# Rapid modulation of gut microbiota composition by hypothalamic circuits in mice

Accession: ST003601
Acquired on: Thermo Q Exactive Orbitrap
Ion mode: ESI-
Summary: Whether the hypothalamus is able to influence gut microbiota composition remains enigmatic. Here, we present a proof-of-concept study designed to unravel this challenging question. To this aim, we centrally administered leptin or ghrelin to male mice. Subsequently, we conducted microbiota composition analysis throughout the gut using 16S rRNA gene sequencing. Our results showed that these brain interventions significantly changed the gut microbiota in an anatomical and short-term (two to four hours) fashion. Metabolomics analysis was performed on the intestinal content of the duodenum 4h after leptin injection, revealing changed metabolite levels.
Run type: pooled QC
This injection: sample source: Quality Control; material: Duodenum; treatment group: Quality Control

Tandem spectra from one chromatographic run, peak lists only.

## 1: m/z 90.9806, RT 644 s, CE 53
[57.5628 : 99.2; 60.0366 : 100.0]

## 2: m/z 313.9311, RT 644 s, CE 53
[60.0591 : 8.2; 61.9884 : 100.0; 91.9929 : 13.9; 206.8414 : 9.1; 214.9157 : 9.9]

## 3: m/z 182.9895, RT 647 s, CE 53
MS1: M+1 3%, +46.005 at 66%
[68.9959 : 100.0; 112.9871 : 25.6]

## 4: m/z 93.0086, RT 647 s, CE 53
[60.3717 : 100.0]

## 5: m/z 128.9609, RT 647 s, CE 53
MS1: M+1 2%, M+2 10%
[65.0378 : 24.7; 70.8159 : 23.3; 78.1254 : 23.6; 84.9439 : 100.0; 87.3735 : 24.1; 90.6103 : 22.3; 96.8950 : 22.5; 100.2420 : 24.8; 108.6466 : 25.6; 108.8258 : 24.7]

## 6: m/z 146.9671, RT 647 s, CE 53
[53.4587 : 2.0; 61.9883 : 100.0; 91.9937 : 3.1; 112.9726 : 2.0]

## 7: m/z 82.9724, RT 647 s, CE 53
[58.9271 : 58.2; 66.9011 : 52.3; 66.9594 : 100.0]

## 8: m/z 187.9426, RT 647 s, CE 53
[88.4851 : 72.6; 99.8423 : 78.9; 116.2169 : 100.0; 119.3267 : 87.0; 127.8456 : 78.8; 156.4916 : 90.3]

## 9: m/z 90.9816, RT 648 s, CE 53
[54.1799 : 85.9; 54.8981 : 93.2; 58.1271 : 100.0; 81.7137 : 97.7]

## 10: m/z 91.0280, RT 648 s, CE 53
[56.4835 : 100.0]

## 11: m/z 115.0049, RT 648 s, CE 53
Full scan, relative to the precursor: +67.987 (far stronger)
[64.0526 : 100.0; 92.7628 : 80.7]

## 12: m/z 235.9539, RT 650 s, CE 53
[52.3947 : 99.5; 53.5642 : 73.8; 55.1105 : 76.8; 61.0520 : 74.5; 68.1234 : 73.9; 73.2715 : 77.9; 79.3100 : 87.7; 129.4301 : 98.4; 138.3372 : 100.0; 214.5784 : 87.7]

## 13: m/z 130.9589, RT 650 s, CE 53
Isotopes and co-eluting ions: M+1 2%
[56.2989 : 32.5; 67.9041 : 33.9; 68.1868 : 34.7; 91.9891 : 55.4; 91.9942 : 100.0]

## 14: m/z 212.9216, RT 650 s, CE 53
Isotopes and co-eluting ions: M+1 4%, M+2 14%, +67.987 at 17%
[62.7406 : 49.5; 69.7676 : 60.1; 91.9927 : 100.0; 108.6567 : 53.4; 204.2544 : 68.8]

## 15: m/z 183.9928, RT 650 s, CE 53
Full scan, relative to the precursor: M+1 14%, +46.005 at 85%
[68.9960 : 100.0; 69.9994 : 41.8; 91.9880 : 31.9; 91.9935 : 27.1; 113.9904 : 16.7; 166.8715 : 17.8]

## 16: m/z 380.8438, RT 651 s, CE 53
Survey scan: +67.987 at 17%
[50.1919 : 74.7; 53.5729 : 65.3; 63.7748 : 76.7; 73.4111 : 88.6; 86.7159 : 100.0; 88.9350 : 76.6; 93.5772 : 84.1; 94.4920 : 84.5; 288.6546 : 95.7]

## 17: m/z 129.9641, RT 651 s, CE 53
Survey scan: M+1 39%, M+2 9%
[53.5640 : 79.2; 86.1743 : 90.1; 86.6635 : 92.0; 102.4014 : 98.2; 114.2971 : 99.7; 116.8236 : 100.0]

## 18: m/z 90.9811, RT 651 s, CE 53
[54.0269 : 100.0]

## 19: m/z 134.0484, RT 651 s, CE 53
[50.1432 : 12.9; 107.0373 : 24.3; 134.0484 : 100.0]

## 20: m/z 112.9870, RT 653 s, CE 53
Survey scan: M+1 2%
[68.9959 : 100.0; 95.3510 : 2.0; 106.1108 : 2.3; 112.9869 : 5.0]

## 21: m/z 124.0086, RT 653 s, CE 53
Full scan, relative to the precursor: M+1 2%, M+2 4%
[79.9578 : 100.0; 124.0089 : 38.7]

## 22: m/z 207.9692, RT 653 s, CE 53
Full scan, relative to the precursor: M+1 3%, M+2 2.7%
[79.9578 : 100.0; 124.0088 : 35.3]

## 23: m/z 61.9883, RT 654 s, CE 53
[61.9883 : 100.0]

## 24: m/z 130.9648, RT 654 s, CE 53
[91.9886 : 100.0; 91.9937 : 81.7; 102.0910 : 50.3; 103.9711 : 50.2]

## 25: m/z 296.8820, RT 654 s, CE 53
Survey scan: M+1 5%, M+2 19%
[91.9910 : 100.0; 97.0062 : 46.7; 106.0146 : 58.3; 157.1160 : 49.6; 220.2195 : 52.9]

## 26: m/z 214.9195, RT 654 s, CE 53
[68.8358 : 84.0; 73.3765 : 85.0; 75.9296 : 87.7; 88.3361 : 90.1; 124.6755 : 100.0; 196.9498 : 96.5]

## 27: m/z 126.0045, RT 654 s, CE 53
[81.6232 : 2.1; 81.9537 : 100.0; 114.8292 : 2.1; 126.0046 : 29.9]

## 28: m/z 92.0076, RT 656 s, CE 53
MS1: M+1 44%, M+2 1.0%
[62.2074 : 100.0]

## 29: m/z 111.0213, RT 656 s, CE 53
[58.4549 : 31.2; 60.5974 : 30.7; 63.6237 : 30.7; 63.7618 : 34.0; 65.5876 : 29.8; 74.4346 : 30.9; 89.1463 : 28.3; 91.9913 : 100.0; 111.0217 : 95.3]

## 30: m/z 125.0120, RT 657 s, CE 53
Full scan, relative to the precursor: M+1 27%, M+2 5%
[79.9578 : 100.0; 80.9573 : 29.6; 80.9620 : 3.9; 125.0133 : 25.5]

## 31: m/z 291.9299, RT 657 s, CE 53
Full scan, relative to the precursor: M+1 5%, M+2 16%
[79.9578 : 100.0; 91.9903 : 4.9; 124.0088 : 37.1]

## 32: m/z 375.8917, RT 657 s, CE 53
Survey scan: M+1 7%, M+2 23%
[52.9618 : 2.3; 79.9578 : 100.0; 81.9154 : 2.5; 91.9897 : 4.4; 124.0088 : 43.8; 224.0085 : 3.0]

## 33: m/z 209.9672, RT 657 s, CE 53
[79.9578 : 100.0; 81.9537 : 59.6; 106.9621 : 2.9; 124.0089 : 30.9; 126.0049 : 18.5; 126.0128 : 3.5]

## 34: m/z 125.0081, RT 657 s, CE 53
[79.9578 : 100.0; 80.9573 : 30.8]

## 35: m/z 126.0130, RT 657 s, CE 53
[81.9538 : 100.0; 81.9614 : 15.0; 126.0133 : 4.5]

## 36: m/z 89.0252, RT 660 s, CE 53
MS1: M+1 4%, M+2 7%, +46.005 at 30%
[60.4308 : 2.3; 63.1540 : 2.7; 65.9339 : 2.7; 71.0140 : 3.5; 80.2075 : 2.7; 80.3074 : 2.7; 89.0251 : 100.0]

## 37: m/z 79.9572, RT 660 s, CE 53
[52.6158 : 15.2; 60.7593 : 18.9; 63.8453 : 17.0; 66.3495 : 18.4; 76.6810 : 17.7; 79.9578 : 100.0]

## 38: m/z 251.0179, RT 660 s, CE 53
[79.9577 : 100.0; 81.9538 : 81.6; 81.9619 : 11.5; 124.0089 : 32.9; 126.0047 : 14.8; 142.1058 : 13.3]

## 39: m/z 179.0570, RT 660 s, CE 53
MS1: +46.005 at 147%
[54.2924 : 26.0; 64.5068 : 28.2; 73.9940 : 30.3; 75.9685 : 33.4; 91.9912 : 100.0; 106.2397 : 36.6; 169.7636 : 32.9]

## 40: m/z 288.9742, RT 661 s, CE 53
[79.9578 : 100.0; 81.0289 : 9.9; 81.9537 : 31.4; 91.9913 : 30.6; 124.0086 : 30.4; 228.9224 : 10.6]

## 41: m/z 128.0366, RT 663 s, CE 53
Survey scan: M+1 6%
[67.6203 : 7.0; 78.9956 : 7.0; 91.9911 : 15.5; 128.0367 : 100.0]

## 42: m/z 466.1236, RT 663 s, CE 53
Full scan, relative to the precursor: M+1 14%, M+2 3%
[79.9579 : 100.0; 124.0089 : 33.3; 466.1259 : 2.5]

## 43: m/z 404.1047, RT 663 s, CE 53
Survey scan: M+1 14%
[61.9884 : 100.0; 91.9914 : 2.9; 129.5659 : 2.0; 131.8641 : 2.2; 362.5750 : 2.3]

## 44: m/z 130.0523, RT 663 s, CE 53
[61.9884 : 100.0; 67.9652 : 30.5; 91.9913 : 89.1; 130.0526 : 56.4]

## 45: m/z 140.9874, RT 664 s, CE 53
[56.5336 : 53.6; 56.7744 : 68.6; 61.8836 : 68.8; 67.2262 : 54.4; 91.9913 : 100.0; 114.6051 : 61.8; 138.2522 : 61.4]

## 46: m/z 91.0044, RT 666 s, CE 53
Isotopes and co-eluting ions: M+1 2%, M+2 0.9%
[50.8255 : 90.2; 55.3521 : 89.2; 57.6808 : 100.0; 59.2549 : 97.9; 79.5008 : 93.1]

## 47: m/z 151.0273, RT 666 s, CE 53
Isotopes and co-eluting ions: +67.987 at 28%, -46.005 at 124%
[51.0489 : 23.5; 70.9655 : 28.6; 87.0746 : 23.9; 108.0219 : 80.3; 151.0283 : 100.0]

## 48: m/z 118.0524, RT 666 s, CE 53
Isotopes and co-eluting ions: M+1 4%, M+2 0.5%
[72.0092 : 48.0; 74.0249 : 100.0; 118.0523 : 28.6]

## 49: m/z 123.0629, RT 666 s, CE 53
[75.0131 : 46.5; 77.0288 : 100.0; 83.0133 : 2.1; 91.9897 : 2.9; 94.9816 : 2.6; 123.0630 : 29.4]

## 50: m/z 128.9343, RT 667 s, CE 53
[56.3808 : 16.9; 56.8689 : 17.6; 57.1769 : 19.1; 84.9437 : 100.0; 86.2922 : 21.9; 91.9927 : 33.3; 114.5470 : 23.1]

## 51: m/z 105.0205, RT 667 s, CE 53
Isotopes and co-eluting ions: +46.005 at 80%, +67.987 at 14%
[59.0139 : 70.5; 72.9933 : 38.4; 75.0092 : 24.7; 105.0206 : 100.0]

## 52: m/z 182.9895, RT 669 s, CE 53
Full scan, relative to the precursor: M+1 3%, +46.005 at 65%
[68.9959 : 100.0; 112.9871 : 26.1]

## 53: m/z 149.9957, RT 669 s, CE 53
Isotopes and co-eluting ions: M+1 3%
[50.0320 : 35.7; 72.8790 : 53.8; 91.9911 : 50.8; 106.0062 : 43.1; 121.1267 : 40.4; 149.9955 : 100.0]

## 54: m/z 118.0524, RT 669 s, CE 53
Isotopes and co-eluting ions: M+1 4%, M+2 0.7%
[72.0092 : 31.2; 73.0127 : 50.9; 74.0251 : 74.9; 75.0283 : 100.0]

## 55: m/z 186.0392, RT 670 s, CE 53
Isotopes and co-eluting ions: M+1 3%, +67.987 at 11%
[72.0094 : 38.4; 74.0250 : 100.0; 91.9924 : 16.5; 118.0525 : 81.7]

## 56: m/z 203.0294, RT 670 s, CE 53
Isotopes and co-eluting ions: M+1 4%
[61.9883 : 100.0; 70.8899 : 2.8; 73.9397 : 2.7; 91.9930 : 4.5; 142.1538 : 3.3; 153.1064 : 2.8]

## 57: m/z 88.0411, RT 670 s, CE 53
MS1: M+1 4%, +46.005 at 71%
[52.3770 : 6.1; 53.0428 : 5.4; 67.7019 : 5.2; 75.0519 : 5.6; 88.0411 : 100.0]

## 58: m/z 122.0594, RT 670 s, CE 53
[57.9836 : 30.5; 74.0100 : 45.9; 75.0132 : 55.2; 76.0257 : 64.9; 77.0291 : 100.0; 122.0598 : 51.3]

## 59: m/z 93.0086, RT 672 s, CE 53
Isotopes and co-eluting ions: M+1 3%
[52.1722 : 69.9; 56.2666 : 91.5; 65.7884 : 71.4; 65.9989 : 87.3; 71.3865 : 71.3; 75.5798 : 73.8; 79.5177 : 75.2; 93.0102 : 100.0]

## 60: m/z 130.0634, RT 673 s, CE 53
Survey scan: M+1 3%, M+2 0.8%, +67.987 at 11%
[61.9883 : 10.5; 88.0411 : 100.0]

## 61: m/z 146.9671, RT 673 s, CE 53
[61.9883 : 100.0; 80.4671 : 3.5; 94.6214 : 3.8; 121.8353 : 3.7; 134.2886 : 3.7]

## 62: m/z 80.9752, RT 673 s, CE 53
[53.7182 : 74.8; 59.4914 : 88.9; 75.8726 : 100.0]

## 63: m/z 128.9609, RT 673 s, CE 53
[50.9627 : 15.7; 84.9437 : 100.0; 91.9924 : 20.5; 113.0035 : 16.6]

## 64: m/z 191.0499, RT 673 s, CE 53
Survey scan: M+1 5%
[51.4147 : 44.6; 61.6167 : 57.8; 70.8374 : 53.9; 85.7197 : 54.8; 91.9885 : 87.3; 91.9936 : 100.0; 104.7815 : 48.8; 121.1163 : 51.0; 126.2826 : 58.2]

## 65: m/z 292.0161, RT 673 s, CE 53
[74.0249 : 91.4; 85.9682 : 64.2; 91.9925 : 89.6; 103.9518 : 70.1; 118.0525 : 100.0; 229.9976 : 70.8]

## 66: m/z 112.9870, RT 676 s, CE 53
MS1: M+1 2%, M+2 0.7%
[68.9958 : 100.0; 91.9913 : 4.0; 112.9870 : 3.8]

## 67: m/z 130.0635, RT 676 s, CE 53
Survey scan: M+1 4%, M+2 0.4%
[51.0281 : 4.4; 88.0411 : 53.0; 89.0442 : 100.0; 91.9921 : 9.3]

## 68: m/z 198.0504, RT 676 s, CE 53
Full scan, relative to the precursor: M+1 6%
[81.8738 : 11.2; 88.0411 : 100.0; 90.0872 : 9.7; 91.9892 : 14.1; 169.8010 : 10.8]

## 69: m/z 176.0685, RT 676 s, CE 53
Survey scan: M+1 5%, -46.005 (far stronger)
[51.9066 : 3.0; 57.0572 : 3.5; 88.0410 : 100.0; 90.0371 : 3.6; 130.0630 : 4.6]

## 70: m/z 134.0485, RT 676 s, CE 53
[68.9228 : 21.8; 88.0412 : 26.1; 91.9900 : 33.0; 92.0266 : 26.9; 107.0381 : 43.8; 116.0084 : 26.2; 134.0491 : 100.0]

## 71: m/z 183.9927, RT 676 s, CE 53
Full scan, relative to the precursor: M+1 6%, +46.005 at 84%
[59.0909 : 17.4; 68.9957 : 100.0; 69.9993 : 46.3; 91.9924 : 17.8; 130.0615 : 18.5; 158.0428 : 19.3]

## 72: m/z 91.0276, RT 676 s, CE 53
[55.6584 : 87.7; 57.2477 : 85.9; 82.6254 : 100.0]

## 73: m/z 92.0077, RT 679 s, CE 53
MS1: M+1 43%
[60.5748 : 95.0; 62.4096 : 88.1; 82.5628 : 92.0; 85.7425 : 100.0]

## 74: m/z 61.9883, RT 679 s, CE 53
[61.9884 : 100.0]

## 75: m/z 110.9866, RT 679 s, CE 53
[78.9594 : 100.0]

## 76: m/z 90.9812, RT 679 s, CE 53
[56.9365 : 94.9; 59.3496 : 82.1; 87.1548 : 100.0]

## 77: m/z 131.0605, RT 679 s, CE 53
[88.0411 : 56.9; 89.0444 : 100.0; 91.9926 : 12.2; 112.0354 : 4.4]

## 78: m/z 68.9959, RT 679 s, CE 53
[55.4028 : 100.0]

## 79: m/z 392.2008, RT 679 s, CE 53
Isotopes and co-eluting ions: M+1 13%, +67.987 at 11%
[88.0411 : 100.0; 127.8978 : 9.2; 162.1876 : 11.1; 172.8905 : 10.1; 354.0099 : 12.2]

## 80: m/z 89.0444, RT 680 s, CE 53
[65.3093 : 100.0; 85.6855 : 98.6]

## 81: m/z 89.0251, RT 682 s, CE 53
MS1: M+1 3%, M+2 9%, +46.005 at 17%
[52.5656 : 2.2; 55.1598 : 2.3; 62.7748 : 2.5; 71.0143 : 3.9; 89.0252 : 100.0]

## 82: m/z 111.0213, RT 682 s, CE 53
[78.9595 : 100.0]

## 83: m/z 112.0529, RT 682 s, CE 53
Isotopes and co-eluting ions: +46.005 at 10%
[72.8780 : 12.9; 78.9596 : 17.7; 91.9880 : 13.6; 91.9930 : 27.8; 112.0531 : 100.0]

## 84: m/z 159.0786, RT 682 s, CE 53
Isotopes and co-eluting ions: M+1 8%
[51.3613 : 55.6; 59.3979 : 65.9; 70.7705 : 64.6; 74.4355 : 68.6; 157.3974 : 80.2; 159.0797 : 100.0]

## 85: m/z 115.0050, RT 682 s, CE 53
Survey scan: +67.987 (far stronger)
[55.2406 : 83.0; 56.7976 : 93.8; 60.2972 : 78.6; 71.2794 : 89.5; 78.6196 : 100.0; 81.3306 : 85.1; 87.9341 : 94.9]

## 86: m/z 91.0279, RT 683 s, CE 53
[51.1866 : 89.7; 58.3722 : 78.3; 58.7144 : 100.0; 60.3936 : 87.6]

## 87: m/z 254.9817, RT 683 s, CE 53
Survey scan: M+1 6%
[52.1237 : 44.5; 59.6955 : 37.6; 67.1419 : 41.5; 91.9916 : 100.0; 233.6068 : 50.7]

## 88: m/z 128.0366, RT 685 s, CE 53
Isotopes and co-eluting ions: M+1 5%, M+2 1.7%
[50.2225 : 6.6; 62.8119 : 6.7; 65.7439 : 6.8; 69.4334 : 7.1; 75.5547 : 7.8; 86.7219 : 7.7; 91.9912 : 30.8; 104.0296 : 7.4; 128.0367 : 100.0]

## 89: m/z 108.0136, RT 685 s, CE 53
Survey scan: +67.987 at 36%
[61.9885 : 4.5; 63.9624 : 100.0; 64.9705 : 5.5; 108.0143 : 2.7]

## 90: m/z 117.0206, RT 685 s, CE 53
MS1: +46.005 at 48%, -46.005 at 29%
[55.1732 : 10.9; 62.1073 : 12.6; 73.0297 : 100.0; 79.9120 : 13.4; 84.7569 : 11.2; 93.4243 : 12.8; 106.4724 : 11.0; 117.0212 : 23.0]

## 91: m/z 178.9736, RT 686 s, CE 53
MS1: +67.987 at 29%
[54.0155 : 6.3; 77.9287 : 6.1; 78.9594 : 100.0; 91.9884 : 8.6; 91.9931 : 11.1; 101.9146 : 6.4; 115.0956 : 5.9]

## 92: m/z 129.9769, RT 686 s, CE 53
[52.9330 : 6.0; 54.9465 : 6.6; 61.9883 : 84.6; 88.0410 : 100.0; 91.9893 : 12.2; 91.9943 : 7.2; 98.0551 : 6.2]

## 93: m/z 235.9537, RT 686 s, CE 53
[54.5876 : 4.4; 55.6707 : 4.6; 61.9883 : 100.0; 70.7040 : 5.3; 78.4662 : 5.3; 82.1367 : 5.6; 86.3225 : 5.0; 87.2880 : 5.4]

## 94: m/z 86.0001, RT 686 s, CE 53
[51.3890 : 13.8; 56.4756 : 12.4; 67.5133 : 14.5; 69.2058 : 16.4; 86.0002 : 100.0]

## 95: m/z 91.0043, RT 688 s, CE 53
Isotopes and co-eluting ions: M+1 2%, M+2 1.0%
[53.6042 : 93.3; 55.7057 : 84.9; 64.6460 : 100.0; 65.7077 : 96.7]

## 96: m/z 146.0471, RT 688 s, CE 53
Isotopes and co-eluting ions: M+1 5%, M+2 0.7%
[102.0573 : 100.0; 128.0368 : 46.0; 146.0473 : 34.0]

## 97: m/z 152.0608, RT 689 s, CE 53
[77.0289 : 4.1; 107.0679 : 100.0; 134.0507 : 47.1; 152.0610 : 40.1]

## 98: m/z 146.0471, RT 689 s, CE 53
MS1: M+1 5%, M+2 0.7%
[53.9604 : 2.7; 61.9883 : 100.0; 94.8717 : 3.6; 102.0569 : 6.5; 103.0606 : 23.1; 105.9736 : 3.6; 110.9171 : 3.8; 129.0403 : 12.9]

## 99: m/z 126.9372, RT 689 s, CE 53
[73.0044 : 14.7; 80.0713 : 15.1; 82.9466 : 100.0; 91.9902 : 32.7]

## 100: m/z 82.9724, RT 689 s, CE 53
[59.5572 : 100.0]

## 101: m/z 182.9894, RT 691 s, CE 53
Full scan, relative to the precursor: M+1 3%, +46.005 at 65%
[68.9959 : 100.0; 112.9871 : 26.1]

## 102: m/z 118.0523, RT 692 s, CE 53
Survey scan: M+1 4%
[72.0093 : 54.7; 74.0250 : 100.0; 91.9908 : 5.3; 118.0527 : 27.1]

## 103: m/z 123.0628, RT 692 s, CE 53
[75.0132 : 47.7; 77.0288 : 100.0; 91.9902 : 24.6; 102.0070 : 7.2; 123.0630 : 34.4]

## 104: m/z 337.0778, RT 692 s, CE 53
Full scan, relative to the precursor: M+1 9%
[91.9904 : 100.0; 102.0573 : 95.8; 128.0370 : 69.7; 146.0484 : 63.2; 189.9202 : 62.9; 203.8880 : 44.2; 337.0803 : 92.9]

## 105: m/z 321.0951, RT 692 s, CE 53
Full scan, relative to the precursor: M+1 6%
[69.7748 : 95.1; 76.4816 : 98.3; 82.9900 : 100.0]

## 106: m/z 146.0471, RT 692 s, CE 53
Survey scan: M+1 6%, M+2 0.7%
[50.8908 : 57.9; 59.4504 : 65.2; 78.1984 : 67.1; 84.8768 : 77.9; 110.0803 : 85.6; 113.4120 : 100.0; 118.7248 : 70.1]

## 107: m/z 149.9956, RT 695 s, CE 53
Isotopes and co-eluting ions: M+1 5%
[71.3219 : 53.0; 91.9930 : 100.0; 100.1976 : 55.5; 138.4375 : 53.7]

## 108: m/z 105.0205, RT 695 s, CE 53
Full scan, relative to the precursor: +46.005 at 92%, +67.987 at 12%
[54.1528 : 13.8; 59.0138 : 100.0; 60.1797 : 13.2; 60.2782 : 14.5; 75.8044 : 15.7; 81.1437 : 14.5; 81.7338 : 15.7; 88.6400 : 14.7; 94.1153 : 14.9; 105.0209 : 32.6]

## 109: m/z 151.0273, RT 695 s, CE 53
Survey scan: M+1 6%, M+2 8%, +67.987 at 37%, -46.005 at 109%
[53.6835 : 46.1; 58.1367 : 41.9; 59.3474 : 65.9; 66.4555 : 43.8; 68.4143 : 45.6; 71.0931 : 39.7; 77.4598 : 44.3; 77.6073 : 42.3; 135.3848 : 49.6; 151.0277 : 100.0]

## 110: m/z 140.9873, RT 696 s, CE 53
[53.5013 : 70.7; 60.9014 : 74.4; 61.3233 : 77.2; 62.2137 : 89.6; 72.6230 : 83.4; 91.9911 : 100.0; 104.5003 : 74.1; 110.3653 : 79.2]

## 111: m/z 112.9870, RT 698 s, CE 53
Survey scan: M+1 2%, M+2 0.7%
[68.9958 : 100.0]

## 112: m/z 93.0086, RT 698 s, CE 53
[50.9739 : 56.6; 65.0147 : 100.0; 69.0182 : 74.4; 93.0109 : 89.0]

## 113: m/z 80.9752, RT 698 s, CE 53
[51.6863 : 92.6; 59.2383 : 96.1; 60.9598 : 100.0]

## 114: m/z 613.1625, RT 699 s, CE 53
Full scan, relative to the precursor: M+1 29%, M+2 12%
[62.7414 : 39.8; 63.0264 : 43.8; 91.9907 : 100.0; 143.0478 : 64.2]

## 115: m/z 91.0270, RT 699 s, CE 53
[50.5270 : 87.3; 52.1686 : 91.2; 53.7661 : 100.0]

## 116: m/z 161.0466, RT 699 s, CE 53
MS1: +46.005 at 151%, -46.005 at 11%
[52.0209 : 61.2; 55.3252 : 63.1; 66.0822 : 61.3; 78.2975 : 60.6; 78.6946 : 66.0; 83.7826 : 66.7; 91.9920 : 100.0; 109.5988 : 73.8; 124.1775 : 70.0; 143.2360 : 78.8]

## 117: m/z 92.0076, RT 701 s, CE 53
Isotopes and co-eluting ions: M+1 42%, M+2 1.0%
[50.9908 : 72.2; 60.6723 : 73.1; 71.2588 : 66.2; 75.9093 : 69.4; 87.3876 : 100.0]

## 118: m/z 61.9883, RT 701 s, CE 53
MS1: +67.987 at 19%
[61.9883 : 100.0]
